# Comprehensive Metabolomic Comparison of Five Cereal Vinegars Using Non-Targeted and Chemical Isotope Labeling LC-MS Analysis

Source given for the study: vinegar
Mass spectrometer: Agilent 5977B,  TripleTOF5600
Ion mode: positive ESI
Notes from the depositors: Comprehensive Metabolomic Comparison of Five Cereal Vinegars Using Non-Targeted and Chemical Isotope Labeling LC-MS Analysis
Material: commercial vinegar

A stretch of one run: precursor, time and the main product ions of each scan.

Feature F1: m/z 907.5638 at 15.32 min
mz,intensity
57.038,7
75.048,2
129.055,3
147.100,30
203.125,30
217.134,3
221.135,10
367.226,13
587.350,5
652.404,17
807.494,6
844.495,6
890.517,100
890.555,60
898.909,20
899.038,44
899.068,27

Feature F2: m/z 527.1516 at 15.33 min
mz,intensity
215.126,2
217.050,17
247.042,2
302.067,7
302.081,32
393.267,3
481.176,3
527.147,100

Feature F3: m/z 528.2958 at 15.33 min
mz,intensity
72.082,38
110.070,28
120.079,23
169.098,34
178.139,35
214.111,100
232.068,32
248.065,8
251.143,17
321.137,38
329.116,29
398.194,73
421.723,65
511.224,24
511.248,71
511.301,48

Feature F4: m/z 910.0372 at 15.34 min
mz,intensity
73.064,7
147.104,16
203.126,7
335.157,17
367.229,5
555.297,22
775.403,11
901.431,17
901.527,100
901.997,11
902.028,2
902.048,7
905.446,7
910.036,25

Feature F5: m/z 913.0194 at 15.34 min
mz,intensity
489.230,1
669.330,1
910.104,1
913.015,100

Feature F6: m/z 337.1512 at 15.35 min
mz,intensity
121.106,27
129.061,4
147.077,4
147.098,4
156.088,8
165.069,13
167.081,21
319.238,12
337.148,100

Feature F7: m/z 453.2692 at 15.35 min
mz,intensity
70.068,39
84.051,1
86.095,7
144.097,5
183.158,3
197.123,4
197.132,10
229.155,100
322.170,3

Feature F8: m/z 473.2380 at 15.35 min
mz,intensity
86.097,29
132.102,14
143.068,13
143.074,32
144.075,9
156.070,25
156.085,18
158.096,100
167.075,10
168.078,51
170.063,30
184.081,20
185.103,50
189.090,14
196.071,14
213.094,16
224.102,11
231.173,37
234.117,11
243.143,15
253.099,12
271.122,34
281.101,25
299.114,9
299.125,26
342.147,59
455.218,21
473.234,72

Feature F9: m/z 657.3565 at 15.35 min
mz,intensity
231.077,5
270.155,1
329.161,3
348.124,1
348.146,3
370.159,1
415.242,9
461.249,13
558.288,39
657.357,100

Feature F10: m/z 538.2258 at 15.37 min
mz,intensity
84.048,4
103.058,17
120.084,18
166.073,16
166.086,16
183.114,11
227.120,19
245.130,32
250.992,7
259.114,20
280.110,7
281.052,14
282.048,21
283.051,100
374.071,8
520.265,19
521.140,9
538.232,96

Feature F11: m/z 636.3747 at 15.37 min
mz,intensity
86.098,63
132.104,78
215.136,100
349.185,42

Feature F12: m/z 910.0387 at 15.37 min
mz,intensity
55.054,2
73.064,3
131.070,6
147.065,18
147.102,66
149.081,7
203.130,28
226.104,3
295.165,6
335.160,10
447.227,4
555.301,34
611.330,18
745.442,10
775.422,20
855.505,16
873.824,21
901.497,100
901.542,87
901.581,16
902.032,73

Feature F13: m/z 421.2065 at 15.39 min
mz,intensity
137.074,3
145.079,3
170.069,5
172.075,3
172.092,10
198.068,15
199.067,6
214.091,3
243.087,66
244.085,2
244.101,8
244.145,3
257.091,4
299.110,1
309.125,2
378.154,100
403.213,2

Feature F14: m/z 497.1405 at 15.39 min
mz,intensity
70.064,4
86.095,1
120.078,2
144.101,17
201.038,11
213.084,2
257.185,2
302.076,31
347.133,13
371.116,5
385.070,5
461.229,3
467.130,1
497.144,100

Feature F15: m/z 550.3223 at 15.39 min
mz,intensity
70.065,23
86.093,3
226.120,4
229.153,100
236.166,3
322.189,2
326.214,23
342.241,10
504.330,12

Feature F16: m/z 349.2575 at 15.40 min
mz,intensity
67.061,22
79.054,37
107.082,28
115.054,39
119.087,10
129.072,21
149.060,34
165.055,47
167.073,12
182.075,49
206.135,39
225.152,55
303.109,96
331.131,100

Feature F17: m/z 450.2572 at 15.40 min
mz,intensity
86.096,6
149.017,4
200.077,4
238.108,9
265.077,20
305.181,8
351.185,69
351.210,11
432.243,25
450.251,100

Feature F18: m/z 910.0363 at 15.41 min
mz,intensity
57.037,4
131.071,5
147.099,15
149.080,5
244.132,3
409.196,6
423.263,6
555.311,7
901.522,100
901.557,26
901.999,35
902.031,3
902.057,12
910.029,38

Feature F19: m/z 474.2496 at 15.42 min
mz,intensity
120.078,1
147.080,14
152.077,4
161.101,3
187.111,1
211.145,5
283.202,11
301.220,18
319.198,3
319.227,100
474.256,27

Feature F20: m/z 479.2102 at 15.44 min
mz,intensity
70.069,4
86.097,19
120.085,22
285.107,26
323.146,18
341.201,9
479.206,100

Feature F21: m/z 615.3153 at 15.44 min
mz,intensity
226.110,30
226.128,4
227.099,4
228.097,12
276.125,13
374.167,10
391.206,100
450.243,6
597.253,26
615.308,13

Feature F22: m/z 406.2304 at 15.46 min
mz,intensity
84.044,3
145.064,11
223.090,9
245.098,5
263.171,9
309.164,15
360.169,22
388.201,17
406.224,100

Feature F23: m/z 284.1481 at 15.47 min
mz,intensity
79.060,3
81.064,3
93.058,14
124.066,8
124.075,8
136.073,9
152.071,21
157.097,14
166.120,14
192.136,86
220.139,100
225.026,6
238.136,46
266.174,12

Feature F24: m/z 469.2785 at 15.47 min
mz,intensity
70.074,2
129.073,2
164.129,3
237.103,2
276.202,58
322.206,6
424.216,6
451.153,8
469.281,100

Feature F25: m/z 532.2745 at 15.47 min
mz,intensity
86.099,38
158.057,35
158.069,8
158.077,4
173.128,100
174.055,44
175.088,22
181.072,18
199.138,14
201.125,54
202.050,21
209.086,34
219.072,15
249.130,21
288.168,79
306.158,6
314.212,12
332.163,100
350.100,12

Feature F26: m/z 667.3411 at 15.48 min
mz,intensity
70.066,6
86.102,3
120.081,1
183.149,28
207.116,3
211.134,8
211.145,5
286.163,2
286.181,4
314.139,6
314.149,2
319.128,6
332.166,19
433.241,59
445.249,5
474.250,5
484.241,5
508.217,11
649.282,18
649.347,9
667.351,100

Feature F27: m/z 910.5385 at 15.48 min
mz,intensity
147.096,15
203.134,11
221.149,5
335.166,4
551.249,10
831.477,6
902.011,100
902.060,3
902.500,13

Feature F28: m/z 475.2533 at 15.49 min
mz,intensity
72.083,19
120.080,100
219.146,91
219.173,7
247.143,70
316.138,26
330.173,36
330.188,9
344.158,18
376.178,86
376.199,86
458.214,32

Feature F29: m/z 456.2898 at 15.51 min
mz,intensity
55.058,31
72.081,100
161.064,35
267.189,68

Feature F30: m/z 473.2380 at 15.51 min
mz,intensity
72.083,9
130.062,4
132.086,16
143.084,13
156.082,9
158.091,64
167.075,14
185.109,58
196.084,25
271.121,17
284.170,24
299.119,6
342.131,26
473.243,100

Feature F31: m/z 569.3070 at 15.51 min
mz,intensity
86.094,6
101.072,4
116.069,4
139.045,4
156.077,10
158.093,23
159.090,4
167.042,10
167.073,5
168.079,13
170.101,4
184.072,7
185.107,40
196.071,10
212.103,7
214.158,6
230.128,11
269.163,4
280.124,16
280.137,4
296.135,5
297.149,9
313.164,9
324.132,12
341.159,100
395.177,4
454.245,62
569.301,66

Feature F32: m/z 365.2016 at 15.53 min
mz,intensity
77.044,3
136.072,3
137.105,11
137.118,4
138.111,9
139.032,3
252.122,48
319.243,3
365.205,100

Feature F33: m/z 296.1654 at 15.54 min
mz,intensity
53.041,4
121.026,2
149.028,7
165.023,34
193.087,3
195.104,3
220.116,30
234.123,15
236.143,39
250.157,18
266.105,6
266.132,22
278.177,13
280.115,13
280.147,24
281.146,56
296.164,100

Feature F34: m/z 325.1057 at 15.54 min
mz,intensity
69.035,20
70.067,100
91.060,8
93.073,15
173.098,42
194.077,44
199.145,45
201.122,11
205.064,34
211.087,23
211.153,12
221.052,59
251.116,13
265.075,26
289.183,27

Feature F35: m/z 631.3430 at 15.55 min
mz,intensity
120.087,22
130.047,6
209.086,14
219.153,17
365.208,14
373.197,9
472.256,51
500.232,4
631.340,100

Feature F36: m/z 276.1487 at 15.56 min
mz,intensity
128.065,4
140.045,6
145.104,2
148.905,1
154.058,2
167.058,6
169.080,11
192.059,9
193.075,28
195.089,10
205.063,4
207.086,4
207.102,3
219.086,2
234.108,3
235.106,4
243.084,5
247.129,2
256.101,10
257.101,8
257.116,2
259.101,2
259.109,3
259.127,23
260.112,5
260.134,5
261.122,6
276.146,100

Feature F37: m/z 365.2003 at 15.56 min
mz,intensity
91.055,8
138.110,18
252.118,43
261.020,4
365.202,100

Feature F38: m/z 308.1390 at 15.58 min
mz,intensity
81.047,6
95.061,9
127.051,4
128.062,7
141.074,6
153.063,9
167.068,10
167.087,5
170.094,18
180.080,21
181.087,16
182.097,19
183.109,6
184.110,24
196.111,19
219.098,4
220.121,4
221.121,7
222.109,10
231.090,4
232.097,4
234.096,5
235.131,12
248.129,7
249.128,17
262.130,5
264.149,55
308.135,100

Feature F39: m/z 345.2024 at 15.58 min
mz,intensity
55.056,2
67.057,5
72.083,6
81.038,3
84.960,3
86.095,3
132.086,4
137.031,2
143.093,2
146.115,6
150.982,40
171.118,2
172.099,4
197.128,3
203.079,3
225.094,6
229.102,4
233.158,3
242.035,12
242.047,6
251.168,6
256.096,4
268.060,2
273.179,5
297.098,3
299.106,100
309.205,2
317.111,3

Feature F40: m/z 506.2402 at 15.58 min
mz,intensity
70.067,8
158.096,18
168.082,6
170.060,14
176.070,22
184.065,7
185.105,5
249.083,15
294.146,12
315.106,39
324.148,9
429.049,5
488.180,21
506.234,100

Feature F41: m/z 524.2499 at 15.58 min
mz,intensity
70.065,4
107.053,5
133.062,35
150.068,26
161.060,54
193.083,100
209.073,5
247.095,11
253.098,26
524.254,29

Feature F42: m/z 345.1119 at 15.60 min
mz,intensity
55.019,1
81.069,2
83.046,3
83.088,1
84.962,1
91.056,3
97.065,4
121.067,2
127.056,3
131.051,3
144.079,3
150.980,40
158.073,2
160.130,7
185.030,2
193.129,4
207.090,6
231.179,6
242.026,23
291.200,10
299.074,10
299.110,100
345.117,34

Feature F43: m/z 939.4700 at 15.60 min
mz,intensity
217.135,8
245.111,27
246.114,22
337.149,37
338.160,14
341.226,7
355.184,14
422.240,10
450.234,33
451.246,8
467.214,18
489.230,25
490.234,25
667.355,17
667.387,7
694.299,5
694.344,20
694.379,8
695.311,30
695.346,18
695.380,38
710.328,5
711.348,53
711.382,13
730.405,8
731.376,10
789.240,8
939.463,100

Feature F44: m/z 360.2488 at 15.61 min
mz,intensity
60.049,6
67.054,2
69.068,3
69.077,2
79.057,4
86.098,50
87.056,2
105.064,4
107.080,4
128.105,15
145.074,6
160.133,36
173.127,100
176.048,5
187.083,3
201.126,26
202.076,5
297.176,18
325.223,2

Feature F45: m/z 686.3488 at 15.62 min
mz,intensity
70.071,23
101.070,11
147.061,18
183.074,13
213.126,18
245.112,19
263.135,100
283.150,17
311.133,44
311.164,7
341.019,27
342.997,14
384.158,15
396.218,15
424.212,25
424.222,15
431.084,26
521.260,11
596.186,6
686.343,71

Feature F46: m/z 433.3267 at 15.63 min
mz,intensity
72.083,4
81.037,1
95.088,1
131.085,4
153.058,1
154.020,1
181.047,3
196.135,7
213.113,4
213.157,4
214.137,3
214.153,4
222.155,2
228.168,4
235.101,1
240.117,3
240.127,2
244.151,1
258.167,12
284.196,2
344.263,12
379.286,4
398.272,6
398.301,1
415.176,1
415.298,3
415.323,11
433.328,100

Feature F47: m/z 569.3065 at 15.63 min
mz,intensity
86.098,4
116.073,5
139.053,4
143.074,4
144.081,4
156.080,10
158.096,28
159.092,4
167.044,7
168.080,11
184.075,8
185.106,41
196.078,10
212.105,5
213.101,5
214.155,6
229.153,10
230.128,17
235.108,5
252.141,3
280.128,13
297.158,11
313.171,5
324.139,12
341.161,85
426.250,3
454.239,79
569.304,100

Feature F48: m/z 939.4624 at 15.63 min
mz,intensity
245.119,75
246.106,16
337.140,19
337.157,70
338.157,98
423.238,47
450.229,75
450.249,21
451.255,86
489.216,22
490.214,34
490.256,78
548.279,36
667.347,65
695.332,100
695.343,60
695.374,100
933.673,15

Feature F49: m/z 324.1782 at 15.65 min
mz,intensity
77.043,2
97.048,8
136.076,18
139.035,2
149.023,24
159.006,3
160.014,31
162.083,3
192.139,10
237.115,3
252.124,24
260.212,5
279.103,10
288.193,31
306.209,100

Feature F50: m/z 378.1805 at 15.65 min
mz,intensity
58.070,8
91.052,3
103.049,4
117.054,6
120.083,6
127.060,2
130.067,14
143.072,26
143.087,4
153.064,7
156.080,20
156.094,7
158.096,100
161.058,9
166.086,2
167.070,7
168.083,51
170.064,5
170.102,34
175.087,11
184.068,2
185.108,18
196.078,31
287.124,3
360.116,10
361.167,3

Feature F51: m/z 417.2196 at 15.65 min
mz,intensity
72.082,8
86.099,4
110.061,26
138.050,8
165.120,12
167.069,18
181.048,100
195.099,13
196.133,6
224.150,3
267.123,11
299.117,4
364.278,44
399.151,9
399.192,5
400.186,14
417.214,42
